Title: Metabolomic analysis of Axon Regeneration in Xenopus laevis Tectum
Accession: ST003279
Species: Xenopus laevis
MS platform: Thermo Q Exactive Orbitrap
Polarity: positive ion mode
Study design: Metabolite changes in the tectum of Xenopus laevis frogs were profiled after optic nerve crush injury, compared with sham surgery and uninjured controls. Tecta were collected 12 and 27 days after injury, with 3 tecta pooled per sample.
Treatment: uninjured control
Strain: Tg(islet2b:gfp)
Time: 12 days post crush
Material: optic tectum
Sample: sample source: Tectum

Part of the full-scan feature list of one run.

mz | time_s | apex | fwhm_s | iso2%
83.069 | 260 | 1.1e5 | 9 | -
83.051 | 260 | 9.8e4 | 16 | -
146.081 | 260 | 8.1e4 | 50 | -
232.115 | 261 | 2.6e5 | 22 | -
82.066 | 261 | 2.0e5 | 60 | -
206.102 | 261 | 1.9e5 | 20 | -
104.071 | 261 | 1.7e5 | 47 | -
210.138 | 261 | 1.0e5 | 8 | -
89.098 | 261 | 7.8e4 | 68 | -
129.102 | 262 | 8.2e5 | 44 | -
77.071 | 262 | 1.2e5 | 27 | -
441.331 | 262 | 1.2e5 | 13 | -
126.066 | 262 | 7.9e4 | 53 | -
200.165 | 263 | 1.5e5 | 9 | -
254.140 | 263 | 1.0e5 | 20 | -
140.089 | 263 | 8.8e4 | 14 | -
160.096 | 265 | 2.1e5 | 19 | -
208.117 | 266 | 4.8e5 | 22 | -
225.071 | 266 | 1.8e5 | 13 | -
165.050 | 266 | 1.7e5 | 10 | -
176.091 | 266 | 1.3e5 | 26 | -
206.077 | 266 | 9.4e4 | 15 | -
241.049 | 267 | 8.8e5 | 31 | -
119.126 | 267 | 8.0e5 | 32 | -
196.003 | 267 | 7.1e5 | 15 | -
134.081 | 267 | 5.7e5 | 25 | -
521.333 | 267 | 5.2e5 | 12 | 37
168.113 | 267 | 5.1e5 | 31 | -
169.097 | 267 | 5.0e5 | 15 | -
485.357 | 267 | 4.9e5 | 10 | -
181.028 | 267 | 4.3e5 | 20 | -
131.081 | 267 | 3.7e5 | 24 | -
134.117 | 267 | 3.7e5 | 13 | -
222.054 | 267 | 3.5e5 | 19 | -
157.097 | 267 | 3.1e5 | 15 | -
246.169 | 267 | 2.3e5 | 14 | -
168.126 | 267 | 2.3e5 | 10 | -
212.137 | 267 | 2.2e5 | 22 | -
240.180 | 267 | 2.2e5 | 47 | -
115.086 | 267 | 2.2e5 | 32 | -
150.077 | 267 | 2.1e5 | 17 | -
278.066 | 267 | 1.8e5 | 8 | -
237.029 | 267 | 1.7e5 | 19 | -
135.091 | 267 | 1.7e5 | 24 | -
169.133 | 267 | 1.6e5 | 18 | -
109.076 | 267 | 1.5e5 | 24 | -
221.169 | 267 | 1.4e5 | 9 | -
171.112 | 267 | 1.4e5 | 21 | -
83.068 | 267 | 1.4e5 | 17 | -
130.122 | 267 | 1.2e5 | 26 | -
212.985 | 267 | 1.2e5 | 17 | -
236.129 | 267 | 1.2e5 | 13 | -
585.372 | 267 | 1.2e5 | 9 | -
125.071 | 267 | 1.2e5 | 31 | -
402.232 | 267 | 1.2e5 | 10 | -
190.107 | 267 | 1.1e5 | 80 | -
224.175 | 267 | 1.1e5 | 27 | -
446.258 | 267 | 1.0e5 | 5 | -
477.307 | 267 | 9.8e4 | 13 | -
138.091 | 267 | 9.8e4 | 35 | -
358.206 | 267 | 9.3e4 | 12 | -
256.024 | 267 | 8.9e4 | 19 | -
150.112 | 267 | 8.7e4 | 12 | -
154.093 | 267 | 8.4e4 | 23 | -
244.092 | 267 | 7.7e4 | 17 | -
85.076 | 268 | 1.4e5 | 37 | -
302.195 | 268 | 1.3e5 | 20 | -
240.143 | 268 | 1.1e5 | 120 | -
116.107 | 269 | 9.2e5 | 6 | -
178.107 | 270 | 2.4e5 | 26 | -
79.990 | 271 | 5.3e5 | 14 | -
124.075 | 271 | 2.0e5 | 15 | -
196.144 | 271 | 1.4e5 | 21 | -
114.091 | 272 | 1.2e5 | 74 | -
223.172 | 272 | 8.5e4 | 60 | -
168.122 | 273 | 1.7e5 | 32 | -
260.043 | 273 | 1.1e5 | 27 | -
151.096 | 273 | 8.6e4 | 50 | -
197.007 | 274 | 7.5e4 | 21 | -
82.048 | 275 | 5.8e5 | 14 | -
82.065 | 275 | 2.7e5 | 14 | -
124.097 | 275 | 1.9e5 | 92 | -
83.059 | 276 | 6.0e5 | 6 | -
83.068 | 276 | 1.0e5 | 15 | -
323.224 | 277 | 6.6e5 | 17 | -
120.081 | 277 | 3.9e5 | 12 | -
200.022 | 277 | 1.9e5 | 23 | -
105.108 | 277 | 1.8e5 | 8 | -
160.096 | 277 | 1.5e5 | 6 | -
119.144 | 277 | 9.3e4 | 61 | -
87.705 | 277 | 7.7e4 | 27 | -
197.000 | 278 | 1.8e5 | 9 | -
108.068 | 278 | 1.1e5 | 53 | -
84.058 | 279 | 5.5e5 | 12 | -
104.078 | 279 | 4.6e5 | 6 | -
80.050 | 279 | 2.9e5 | 6 | -
104.087 | 279 | 2.0e5 | 18 | -
132.080 | 279 | 1.3e5 | 77 | -
238.128 | 279 | 1.2e5 | 44 | -
83.064 | 280 | 1.0e5 | 7 | -
